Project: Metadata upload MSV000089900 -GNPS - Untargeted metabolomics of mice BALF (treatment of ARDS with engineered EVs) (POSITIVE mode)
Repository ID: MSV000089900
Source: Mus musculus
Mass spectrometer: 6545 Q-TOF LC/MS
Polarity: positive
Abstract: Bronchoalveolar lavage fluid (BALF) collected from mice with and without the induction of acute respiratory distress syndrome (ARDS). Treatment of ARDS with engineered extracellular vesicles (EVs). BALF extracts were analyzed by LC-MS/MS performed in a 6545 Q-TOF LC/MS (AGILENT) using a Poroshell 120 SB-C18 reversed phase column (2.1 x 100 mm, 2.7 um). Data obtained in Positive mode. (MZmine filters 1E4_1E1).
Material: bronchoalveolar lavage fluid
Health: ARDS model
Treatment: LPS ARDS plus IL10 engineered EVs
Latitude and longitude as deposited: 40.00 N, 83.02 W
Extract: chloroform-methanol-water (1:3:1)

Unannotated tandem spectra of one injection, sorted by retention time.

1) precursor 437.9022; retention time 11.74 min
437.900 (100), 418.258 (6), 417.922 (6), 423.233 (2), 433.115 (2), 287.178 (2), 265.166 (2), 90.062 (1), 434.497 (1)

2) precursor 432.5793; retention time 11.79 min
89.061 (100), 265.163 (80), 221.139 (72), 243.153 (61), 133.085 (55), 199.126 (48), 177.114 (37), 287.684 (33), 309.191 (26), 102.067 (20), 287.177 (19), 155.101 (19), 73.065 (18), 426.933 (18), 124.081 (17), 177.076 (15), 288.187 (13), 266.170 (12)

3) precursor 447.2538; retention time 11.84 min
447.255 (100), 441.255 (6), 298.165 (2), 177.111 (2), 188.100 (2), 265.165 (1), 133.084 (1), 440.235 (1), 353.215 (1), 440.918 (1), 91.076 (1), 338.857 (1), 73.063 (1), 232.133 (1), 429.203 (1), 309.691 (1)

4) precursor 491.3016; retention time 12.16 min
491.302 (100), 265.166 (3), 243.153 (3), 221.140 (3), 199.127 (3), 133.086 (2), 287.180 (2), 177.113 (2), 309.195 (1), 89.060 (1), 155.098 (1), 397.245 (1), 419.256 (1), 441.271 (1), 331.203 (1), 353.220 (1), 375.227 (1), 397.744 (1)

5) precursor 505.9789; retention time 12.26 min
505.979 (100), 177.112 (3), 243.153 (3), 221.139 (3), 133.086 (3), 265.165 (2), 199.127 (2), 353.220 (2), 309.193 (1), 287.181 (1), 155.100 (1), 124.080 (1), 89.060 (1), 375.232 (1), 397.752 (1), 111.073 (1), 146.093 (1), 168.107 (1)

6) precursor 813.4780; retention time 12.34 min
813.478 (100), 254.139 (1), 144.079 (1), 133.086 (1), 811.495 (1), 810.870 (1), 188.104 (1), 232.134 (1), 430.253 (1)

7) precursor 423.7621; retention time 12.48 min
423.763 (100), 133.087 (10), 221.139 (9), 265.167 (8), 243.152 (7), 177.112 (6), 309.192 (5), 279.843 (5), 155.100 (4), 199.126 (4), 89.061 (3), 294.853 (3), 287.179 (2), 102.070 (2), 124.082 (2), 415.255 (2), 367.895 (1), 235.813 (1)

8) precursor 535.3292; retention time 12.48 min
535.329 (100), 265.168 (4), 199.127 (4), 89.059 (3), 397.246 (3), 265.138 (2), 221.137 (2), 353.220 (1), 87.043 (1), 175.100 (1), 133.083 (1), 331.702 (1), 177.115 (1), 243.151 (1), 294.853 (1), 131.072 (1), 441.284 (1), 505.976 (1)

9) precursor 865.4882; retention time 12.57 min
865.487 (100), 862.932 (4), 830.915 (4), 863.216 (4), 862.699 (4), 861.394 (4), 859.906 (4), 835.490 (3), 845.372 (3), 835.987 (2), 863.030 (2), 728.028 (1), 133.085 (1), 857.956 (1), 860.026 (1), 836.501 (1), 854.254 (1), 859.979 (1)

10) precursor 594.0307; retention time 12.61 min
594.030 (100), 243.153 (3), 265.165 (3), 133.085 (2), 177.113 (2), 89.061 (2), 485.306 (1), 199.125 (1), 419.258 (1), 309.189 (1), 221.141 (1), 287.181 (1), 463.784 (1), 544.927 (1), 551.835 (1), 529.835 (1), 463.294 (1), 441.773 (1)

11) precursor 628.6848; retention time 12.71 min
628.683 (100), 609.036 (5), 608.701 (5), 221.138 (4), 599.468 (3), 600.192 (3), 609.374 (3), 243.152 (3), 609.693 (3), 133.086 (3), 570.599 (2), 505.968 (2), 265.162 (2), 89.060 (2), 619.791 (2), 474.267 (2), 484.799 (2), 359.219 (1)

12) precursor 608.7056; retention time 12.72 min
608.707 (100), 265.164 (3), 221.138 (2), 243.157 (2), 89.058 (2), 579.691 (1), 579.360 (1), 309.188 (1), 594.363 (1), 309.869 (1), 58.044 (1), 177.112 (1), 594.039 (1), 485.298 (1), 551.335 (1), 144.075 (1), 410.245 (1), 155.096 (1)

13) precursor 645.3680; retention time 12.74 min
166.093 (100), 133.085 (85), 102.067 (84), 89.058 (63), 237.140 (63), 626.939 (60), 617.596 (60), 234.151 (58), 188.103 (58), 287.173 (58), 232.128 (56), 331.198 (50), 565.995 (45), 168.104 (43), 210.115 (42), 80.053 (39), 265.135 (34), 624.685 (34)

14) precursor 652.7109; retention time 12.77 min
652.712 (100), 133.087 (2), 632.363 (1), 616.818 (1), 644.231 (1), 117.086 (1), 89.060 (1), 623.698 (1), 65.983 (1), 146.097 (1), 650.874 (1), 166.092 (1), 243.157 (1), 276.152 (1), 254.139 (1), 210.119 (1), 349.188 (1), 602.672 (1)

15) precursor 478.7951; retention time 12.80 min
478.796 (100), 243.152 (7), 221.140 (5), 265.167 (4), 411.922 (3), 133.087 (3), 177.111 (2), 430.263 (2), 323.858 (2), 124.080 (1), 89.058 (1), 309.185 (1), 430.519 (1), 353.218 (1), 80.054 (1), 367.899 (1), 259.290 (1), 443.293 (1)

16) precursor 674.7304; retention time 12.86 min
674.731 (100), 89.061 (4), 133.086 (3), 668.201 (1), 168.101 (1), 166.091 (1), 199.126 (1), 177.115 (1), 210.116 (1), 660.051 (1), 221.132 (1), 393.209 (1), 353.222 (1), 633.691 (1)

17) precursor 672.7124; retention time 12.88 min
672.712 (100), 652.725 (4), 133.085 (4), 669.113 (3), 666.419 (3), 667.749 (3), 662.023 (3), 659.932 (3), 645.516 (3), 665.372 (3), 87.045 (3), 535.005 (3), 309.198 (2), 653.070 (2), 89.057 (2), 188.098 (2), 653.731 (2), 295.685 (1)

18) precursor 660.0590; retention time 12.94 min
660.059 (100), 287.172 (3), 604.971 (3), 616.112 (3), 221.138 (2), 646.387 (2), 89.060 (2), 265.162 (2), 397.754 (2), 210.117 (1), 441.267 (1), 243.151 (1), 342.196 (1), 645.716 (1), 254.145 (1), 131.055 (1), 397.254 (1), 563.327 (1)

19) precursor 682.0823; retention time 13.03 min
682.080 (100), 177.113 (6), 133.084 (4), 621.562 (3), 679.022 (3), 507.313 (3), 679.058 (3), 221.140 (3), 397.748 (2), 665.030 (2), 199.124 (2), 89.062 (2), 632.047 (2), 595.362 (2), 639.047 (2), 279.838 (2), 573.858 (2), 617.724 (2)

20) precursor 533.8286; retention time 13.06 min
533.830 (100), 221.139 (8), 177.113 (5), 133.089 (4), 309.189 (4), 279.840 (4), 199.126 (4), 265.169 (3), 375.230 (3), 397.237 (3), 419.244 (2), 411.926 (2), 102.067 (2), 441.272 (2), 295.181 (2), 89.060 (2), 455.952 (2), 287.180 (2)

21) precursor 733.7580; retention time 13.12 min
733.757 (100), 730.996 (3), 133.084 (3), 302.179 (3), 730.955 (3), 730.610 (3), 726.634 (3), 102.064 (2), 590.976 (2), 89.060 (2), 161.119 (2), 221.143 (2), 375.227 (1), 727.450 (1), 727.783 (1), 463.261 (1), 706.028 (1), 309.189 (1)

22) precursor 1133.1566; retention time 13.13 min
1133.158 (100), 144.875 (1), 512.854 (1)

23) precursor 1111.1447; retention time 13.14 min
1111.147 (100), 1038.153 (2), 1035.401 (2), 1107.634 (2), 265.169 (1), 1035.536 (1), 133.087 (1)

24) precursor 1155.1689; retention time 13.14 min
1155.168 (100), 1153.429 (1), 1152.988 (1), 783.919 (1)

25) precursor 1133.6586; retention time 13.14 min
1133.657 (100), 1130.042 (2), 135.100 (1)

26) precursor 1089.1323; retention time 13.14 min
1089.135 (100), 1085.863 (2), 1004.024 (2), 1036.547 (2), 1073.619 (2), 1000.151 (1), 1033.651 (1)

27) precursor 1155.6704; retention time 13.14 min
1155.670 (100), 1123.213 (2), 1152.330 (2), 1105.848 (2), 723.096 (1), 1153.925 (1), 1090.981 (1)

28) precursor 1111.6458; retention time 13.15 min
1111.644 (100), 1108.296 (2)

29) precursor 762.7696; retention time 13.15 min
762.771 (100), 760.217 (2), 760.471 (2), 758.017 (2), 704.079 (2), 594.628 (1), 760.802 (1), 734.779 (1), 243.154 (1), 221.137 (1), 255.153 (1), 177.112 (1), 67.014 (1)

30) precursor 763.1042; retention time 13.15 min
763.102 (100), 761.146 (2), 761.043 (2), 757.775 (2), 155.097 (1), 748.427 (1), 450.746 (1), 89.062 (1), 436.870 (1), 287.169 (1), 670.152 (1), 753.602 (1), 738.582 (1), 761.410 (1), 566.672 (1)

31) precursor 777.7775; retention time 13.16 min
777.778 (100), 771.678 (2), 257.808 (2), 776.084 (2), 770.710 (2), 775.299 (1), 416.755 (1), 743.822 (1), 766.958 (1), 734.255 (1), 634.840 (1)

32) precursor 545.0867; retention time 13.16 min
545.085 (100), 265.166 (6), 221.136 (4), 177.113 (4), 199.127 (4), 243.152 (4), 133.087 (4), 397.750 (3), 540.454 (3), 287.178 (3), 411.921 (3), 353.217 (3), 156.102 (2), 74.032 (2), 179.132 (2), 455.922 (2), 518.329 (1), 219.118 (1)

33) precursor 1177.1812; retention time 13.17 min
1177.182 (100), 1053.454 (2), 1174.842 (2), 1037.492 (2), 613.368 (1), 1147.138 (1), 1161.622 (1), 1175.102 (1), 1154.983 (1)

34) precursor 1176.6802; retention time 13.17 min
1176.681 (100), 1173.963 (2), 1101.130 (2), 1172.672 (1)

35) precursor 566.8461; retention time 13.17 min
566.848 (100), 133.086 (6), 397.243 (3), 265.167 (3), 221.137 (2), 456.280 (2), 199.127 (2), 287.178 (2), 382.902 (2), 309.193 (2), 419.257 (2), 89.063 (1), 534.314 (1), 408.490 (1), 354.219 (1), 375.227 (1), 222.141 (1), 412.258 (1)

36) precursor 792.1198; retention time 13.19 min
792.119 (100), 790.295 (2), 736.667 (2), 732.648 (2), 789.897 (2), 683.200 (2), 785.780 (2), 210.122 (1), 102.068 (1), 790.368 (1), 366.211 (1), 169.085 (1), 678.640 (1), 308.192 (1), 265.161 (1), 790.444 (1), 788.276 (1)

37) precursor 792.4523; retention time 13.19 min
792.452 (100), 790.833 (2), 790.301 (2), 765.377 (1), 655.718 (1), 199.094 (1), 777.427 (1), 739.648 (1), 643.819 (1), 730.120 (1), 778.335 (1), 778.094 (1)

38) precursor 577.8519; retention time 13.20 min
577.852 (100), 309.193 (4), 243.154 (4), 117.090 (3), 177.112 (3), 412.930 (3), 265.177 (2), 89.060 (2), 294.858 (2), 233.130 (2), 133.084 (2), 80.057 (1), 331.709 (1), 309.683 (1), 367.890 (1), 279.843 (1), 485.301 (1), 195.125 (1)

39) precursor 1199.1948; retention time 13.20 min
1199.193 (100), 1197.651 (2), 744.249 (2), 1194.789 (2), 745.048 (2), 1014.381 (2), 729.890 (1), 861.315 (1), 1196.832 (1), 1194.902 (1)

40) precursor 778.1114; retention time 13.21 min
778.113 (100), 764.555 (2), 769.901 (2), 726.596 (2), 774.324 (2), 749.351 (1), 775.861 (1), 81.031 (1), 694.455 (1), 613.330 (1), 566.657 (1)

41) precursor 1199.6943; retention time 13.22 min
1199.696 (100), 1196.490 (2), 1101.448 (2), 1196.598 (1), 729.550 (1), 104.903 (1)

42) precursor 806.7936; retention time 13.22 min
806.793 (100), 457.552 (2), 805.272 (2), 726.635 (2), 671.715 (2), 803.751 (2), 804.576 (2), 792.090 (2), 787.223 (2), 511.469 (1), 786.357 (1), 798.332 (1), 791.089 (1), 750.769 (1)

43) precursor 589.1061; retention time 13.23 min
589.106 (100), 89.060 (4), 199.126 (2), 397.239 (2), 582.332 (2), 309.195 (2), 326.952 (2), 514.971 (2), 177.115 (2), 133.088 (2), 135.089 (2), 221.138 (1), 558.677 (1), 155.104 (1), 210.118 (1), 551.326 (1), 578.315 (1), 212.137 (1)

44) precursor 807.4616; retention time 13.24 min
807.462 (100), 794.381 (3), 747.423 (3), 804.710 (3), 795.185 (2), 803.700 (1), 189.090 (1), 745.305 (1), 793.401 (1), 605.298 (1), 386.238 (1), 484.292 (1), 804.115 (1)

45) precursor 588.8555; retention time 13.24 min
588.852 (100), 567.339 (6), 188.104 (4), 199.125 (4), 566.962 (4), 587.107 (4), 426.929 (3), 323.864 (3), 556.339 (3), 544.327 (3), 421.909 (3), 89.061 (3), 243.152 (2), 133.086 (2), 441.260 (2), 245.135 (2), 146.093 (2), 155.100 (2)

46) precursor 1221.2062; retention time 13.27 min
1221.207 (100), 1048.126 (3), 197.961 (2), 1210.400 (1), 745.219 (1), 1185.052 (1), 787.614 (1), 996.897 (1), 1214.255 (1)

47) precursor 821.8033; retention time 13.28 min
821.801 (100), 819.078 (3), 696.688 (3), 641.455 (3), 776.272 (3), 641.247 (3), 585.358 (2), 792.618 (1), 782.497 (1), 590.509 (1), 807.118 (1), 687.900 (1), 816.958 (1), 819.174 (1), 820.095 (1), 756.879 (1), 465.046 (1), 784.418 (1)

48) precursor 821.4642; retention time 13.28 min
821.469 (100), 816.113 (2), 725.947 (2), 754.958 (2), 819.150 (2), 801.924 (2), 809.680 (1), 653.750 (1), 127.073 (1), 505.498 (1), 134.086 (1), 389.230 (1), 96.091 (1)

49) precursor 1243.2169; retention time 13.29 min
1243.219 (100), 1241.329 (5), 1232.094 (2), 1181.816 (2), 1183.323 (2), 1235.090 (1), 1241.427 (1), 1216.011 (1), 1149.470 (1), 1198.508 (1)

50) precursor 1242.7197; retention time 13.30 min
1242.719 (100), 1071.645 (3), 1240.986 (3), 1235.681 (2), 1017.042 (1), 320.155 (1), 571.335 (1), 1071.745 (1), 730.816 (1), 1055.754 (1), 289.177 (1), 1235.615 (1)

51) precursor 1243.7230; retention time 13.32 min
1243.721 (100), 1151.418 (4), 790.182 (4), 1143.270 (4), 1241.866 (4), 1172.078 (4), 1062.743 (4), 1237.340 (4), 1241.256 (4), 1230.536 (2), 1237.962 (1), 1241.399 (1), 790.304 (1), 1235.957 (1), 1177.190 (1), 1216.014 (1), 1178.947 (1)

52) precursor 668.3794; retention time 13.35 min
668.381 (100), 409.164 (94), 410.164 (10), 282.205 (9)

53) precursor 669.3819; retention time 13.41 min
669.383 (100), 410.169 (53), 409.164 (35), 564.156 (9), 662.325 (7), 443.272 (7), 282.207 (6), 83.049 (6), 648.334 (5), 646.323 (4), 645.367 (3), 651.883 (2), 640.351 (2)

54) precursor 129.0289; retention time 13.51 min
97.004 (100), 56.943 (42), 68.982 (35), 109.024 (23), 115.012 (14), 83.008 (13), 76.996 (12), 79.013 (11), 85.018 (11), 96.937 (11), 70.981 (10), 71.048 (7), 94.986 (7), 100.933 (7), 65.981 (5)

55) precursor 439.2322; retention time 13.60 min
439.233 (100), 89.057 (14), 102.064 (13), 159.086 (11), 133.088 (9), 80.054 (9), 196.134 (8), 390.871 (6), 421.221 (6), 218.102 (5), 279.140 (5), 437.222 (5), 436.188 (5), 179.118 (4), 243.116 (4), 157.086 (4), 349.075 (4), 322.055 (3)

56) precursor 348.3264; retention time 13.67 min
348.327 (100), 213.146 (5), 333.050 (4), 228.232 (4), 313.239 (3), 331.148 (3), 316.866 (2), 284.046 (2), 274.151 (2), 284.084 (2), 330.381 (2), 298.141 (1), 317.677 (1), 332.203 (1)

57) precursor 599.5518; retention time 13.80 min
282.262 (100), 599.555 (76), 326.288 (72), 281.265 (9), 102.065 (8), 300.289 (6), 470.573 (5), 154.065 (5), 300.266 (5), 283.260 (4)

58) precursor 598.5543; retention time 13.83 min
598.556 (100), 593.532 (10), 497.251 (10), 272.252 (7), 567.235 (6), 471.810 (3), 529.985 (2), 596.388 (2), 516.119 (2), 222.913 (1), 275.025 (1), 566.143 (1), 549.009 (1), 592.965 (1), 580.002 (1), 175.845 (1), 593.597 (1), 297.715 (1)

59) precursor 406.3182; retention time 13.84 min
344.298 (100), 300.291 (66), 256.265 (38), 388.313 (36), 326.282 (20), 282.257 (15), 338.093 (11), 257.269 (7), 362.325 (6), 301.295 (6), 370.316 (6), 370.294 (6), 72.080 (6), 130.999 (5), 324.876 (5), 337.217 (5), 338.938 (5), 212.242 (4)

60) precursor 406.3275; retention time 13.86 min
300.291 (100), 256.262 (50), 344.306 (45), 388.312 (12), 355.929 (8), 102.064 (8), 347.169 (8), 318.299 (7), 100.996 (6), 57.069 (6), 326.285 (6), 362.322 (6), 216.144 (5), 345.300 (5), 370.298 (5), 70.065 (5), 389.301 (5), 192.114 (4)
